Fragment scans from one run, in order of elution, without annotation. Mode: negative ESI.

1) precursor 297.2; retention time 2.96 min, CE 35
279.2; I=74
278.4; I=333
276.4; I=1000
256.5; I=815
248.5; I=358
236.4; I=642
232.4; I=667
230.2; I=148
228.7; I=210
214.6; I=124
210.2; I=99
207.7; I=148
198.8; I=333
192.4; I=173
188.7; I=309
182.9; I=49
170.1; I=173
144.3; I=111
136.2; I=124
128.3; I=198

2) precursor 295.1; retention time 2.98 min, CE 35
295.4; I=137
276.3; I=750
274.4; I=788
266.5; I=575
254.3; I=1000
250.3; I=188
246.2; I=288
234.5; I=587
230.5; I=825
222.5; I=100
210.3; I=288
198.6; I=125
194.6; I=175
190.5; I=350
186.5; I=475
178.5; I=262
170.6; I=462
168.3; I=150
158.1; I=100
146.5; I=125
118.4; I=112

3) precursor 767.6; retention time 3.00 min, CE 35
767.7; I=1000
617.6; I=375
597.8; I=125
564.1; I=188
525.4; I=500
508.3; I=250
470.4; I=188
459.5; I=188
441.6; I=250
440.2; I=188
435.2; I=438
425.3; I=188
404.2; I=250
382.4; I=312
375.4; I=625
373.5; I=438
372.7; I=625
309.3; I=188

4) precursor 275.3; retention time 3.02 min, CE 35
275.3; I=216
256.2; I=144
254.3; I=1000
234.4; I=382
232.3; I=232
230.4; I=154
214.4; I=241
210.4; I=326
194.3; I=160
190.3; I=254
186.6; I=179
170.3; I=354
160.2; I=160
158.2; I=44
150.1; I=154
146.3; I=122
144.4; I=116
142.4; I=131
140.6; I=125
134.0; I=69
132.0; I=66
130.1; I=50

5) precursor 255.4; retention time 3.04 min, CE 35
255.4; I=616
236.3; I=179
235.1; I=52
234.4; I=537
216.3; I=57
215.2; I=96
214.4; I=559
211.2; I=83
196.2; I=65
194.3; I=463
192.3; I=314
186.3; I=284
174.5; I=179
171.5; I=236
170.4; I=1000
166.2; I=61
157.3; I=253
155.3; I=350
152.3; I=376
150.6; I=214
142.4; I=411
133.1; I=74

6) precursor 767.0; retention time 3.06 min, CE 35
766.7; I=1000
749.1; I=338
746.7; I=294
730.8; I=456
728.8; I=221
707.9; I=177
686.6; I=235
680.9; I=221
678.7; I=177
666.6; I=206
642.6; I=456
626.5; I=206
604.7; I=177
582.6; I=456
562.7; I=206
558.5; I=353
542.9; I=412
532.7; I=191
524.7; I=397
522.7; I=221
494.4; I=691
492.6; I=427
482.4; I=191
462.4; I=221
444.4; I=162
432.4; I=279
428.4; I=382
420.6; I=206
384.5; I=574
374.6; I=235
368.9; I=206
360.2; I=221
340.3; I=471
334.5; I=162
321.6; I=235
314.5; I=191

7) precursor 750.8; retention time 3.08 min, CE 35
750.7; I=1000
730.6; I=374
710.7; I=193
630.6; I=181
610.5; I=235
590.6; I=253
586.6; I=199
566.5; I=374
564.5; I=253
546.5; I=349
526.5; I=271
522.7; I=163
518.4; I=253
506.6; I=464
500.5; I=163
480.2; I=205
476.4; I=217
466.5; I=337
462.4; I=181
460.6; I=247
450.3; I=205
440.3; I=247
434.2; I=235
426.7; I=175
410.3; I=169
402.5; I=175
390.3; I=223
372.3; I=181
370.4; I=205
358.5; I=163
346.4; I=199
340.3; I=277
336.5; I=223
322.5; I=181
306.2; I=205
304.3; I=163

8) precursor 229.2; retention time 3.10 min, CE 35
229.3; I=58
209.9; I=244
208.5; I=1000
200.3; I=47
188.3; I=349
184.6; I=395
180.5; I=477
166.6; I=58
164.3; I=70
160.8; I=93
156.3; I=105
144.0; I=105
142.0; I=105
140.1; I=93
136.3; I=70
132.1; I=140
122.1; I=279

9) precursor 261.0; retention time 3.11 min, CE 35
240.4; I=143
220.3; I=83
216.3; I=71
214.5; I=1000
213.5; I=54
156.5; I=59
154.2; I=66
146.4; I=46

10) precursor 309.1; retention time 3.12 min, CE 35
290.6; I=95
288.2; I=238
248.2; I=367
242.3; I=114
240.2; I=114
224.5; I=419
220.3; I=57
212.5; I=48
208.4; I=81
204.4; I=1000
200.3; I=95
196.5; I=48
187.0; I=100
182.2; I=67
156.8; I=105
140.3; I=176
136.3; I=48
135.3; I=524

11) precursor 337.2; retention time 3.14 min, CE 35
318.5; I=523
316.6; I=1000
296.5; I=108
292.3; I=46
276.4; I=269
274.7; I=185
272.4; I=62
256.2; I=238
252.3; I=292
232.3; I=554
228.3; I=108
214.7; I=162
212.3; I=169
204.4; I=262
192.4; I=162
180.5; I=62
135.3; I=77
132.2; I=62
130.4; I=46
128.2; I=69
118.3; I=262

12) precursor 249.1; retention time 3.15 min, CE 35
228.4; I=1000
208.3; I=423
188.6; I=327
184.6; I=308
168.0; I=173
164.5; I=308

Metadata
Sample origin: Mus musculus
Acquired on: ABI Sciex 5500 QTrap
Run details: time: embryonic day 18.5; material: embryonic eye lens; genotype: wild type; method: EMS with IDA, negative mode, C18; sample source: Eye lens tissue; chromatography: Reversed phase; Thermo Accucore C18 (100 x 4.6mm, 2um)
Title: Deficiency in glutathione peroxidase 4 (GPX4) results in abnormal lens development and newborn cataract
